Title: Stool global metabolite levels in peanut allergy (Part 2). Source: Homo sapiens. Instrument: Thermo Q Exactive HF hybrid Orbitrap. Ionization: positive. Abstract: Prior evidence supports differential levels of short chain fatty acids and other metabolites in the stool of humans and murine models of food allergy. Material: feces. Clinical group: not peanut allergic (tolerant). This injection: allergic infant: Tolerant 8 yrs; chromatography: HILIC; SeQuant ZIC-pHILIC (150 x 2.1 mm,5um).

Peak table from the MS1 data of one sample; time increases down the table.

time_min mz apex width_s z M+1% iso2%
7.41 296.1480 6.8e5 16 1 16 -
7.41 156.0771 5.5e5 21 - - -
7.41 199.0719 3.7e5 21 - - -
7.41 240.1220 3.2e5 27 - - -
7.41 172.0972 3.0e5 23 - - -
7.41 259.1300 2.6e5 26 - - -
7.41 243.0754 1.5e5 26 - - -
7.41 86.0606 1.2e5 27 - - -
7.41 299.1364 1.1e5 15 - - -
7.43 111.0446 6.0e5 14 - - -
7.43 218.1030 5.8e5 34 - - -
7.43 239.1136 3.3e5 21 - - -
7.43 359.2671 2.9e5 30 1 22 -
7.43 238.1560 2.5e5 18 - - -
7.43 269.1258 1.3e5 18 - - -
7.46 182.0677 6.2e5 15 - - -
7.46 239.1112 2.7e5 21 - - -
7.46 177.0953 2.6e5 20 - - -
7.46 126.0665 2.3e5 9 - - -
7.46 139.0981 2.1e5 17 - - -
7.46 256.1304 1.9e5 17 - - -
7.46 282.1204 1.8e5 25 - - -
7.46 217.1556 1.5e5 25 - - -
7.46 159.0090 1.4e5 22 - - -
7.46 214.0917 1.1e5 25 - - -
7.49 100.0764 1.7e5 30 - - -
7.49 282.1179 1.7e5 15 - - -
7.49 256.1282 1.5e5 31 - - -
7.49 170.0927 1.1e5 13 - - -
7.51 132.1291 6.2e5 7 3 20 -
7.51 144.1328 1.5e5 19 - - -
7.51 254.1036 1.4e5 9 - - -
7.51 196.0968 1.3e5 23 - - -
7.51 833.3664 1.3e5 10 - - -
7.51 137.0556 1.3e5 13 - - -
7.53 218.1019 5.6e5 48 - - -
7.53 360.2108 3.0e5 15 1 27 -
7.53 138.0263 1.3e5 12 - - -
7.53 249.0955 1.2e5 9 - - -
7.56 268.1224 5.6e5 13 1 25 14
